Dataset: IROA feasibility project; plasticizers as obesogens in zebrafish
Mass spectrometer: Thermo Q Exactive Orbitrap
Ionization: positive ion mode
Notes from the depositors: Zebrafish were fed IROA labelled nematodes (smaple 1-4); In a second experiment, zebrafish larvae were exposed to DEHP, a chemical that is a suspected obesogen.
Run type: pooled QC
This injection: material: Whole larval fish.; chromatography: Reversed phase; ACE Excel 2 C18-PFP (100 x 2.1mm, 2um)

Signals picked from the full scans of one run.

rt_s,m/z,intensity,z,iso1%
111,140.986,7.2e4,-,-
111,434.003,4.8e4,-,-
111,136.039,4.7e4,-,-
111,113.012,4.4e4,-,-
111,435.975,3.2e4,-,-
111,204.520,9.4e4,-,-
111,104.070,9.1e4,-,-
111,334.979,4.4e4,-,-
111,215.519,1.6e5,-,-
111,166.528,1.0e5,-,-
111,155.521,9.4e4,-,-
111,139.517,8.3e4,-,-
111,423.509,7.6e4,-,-
111,125.018,7.5e4,-,-
111,123.011,7.0e4,-,-
111,135.096,6.1e4,-,-
111,272.972,5.3e4,-,-
111,330.004,3.5e4,-,-
111,160.031,1.1e5,-,-
111,191.002,9.3e4,-,-
111,207.028,5.1e4,-,-
111,617.039,4.9e4,-,-
111,214.507,4.4e4,-,-
111,181.997,4.3e4,-,-
111,104.034,4.2e4,-,-
111,176.013,3.9e4,-,-
111,312.481,3.3e4,-,-
112,285.018,1.3e5,-,-
112,223.003,9.6e4,-,-
112,84.081,6.7e4,-,-
112,158.996,5.5e4,-,-
112,132.017,4.3e4,-,-
112,242.982,1.8e5,-,-
112,124.508,1.5e5,-,-
112,146.529,6.4e4,-,-
112,115.994,8.4e4,-,-
112,261.009,6.3e4,-,-
112,191.513,5.5e4,-,-
112,133.512,5.0e4,-,-
112,292.958,4.2e4,-,-
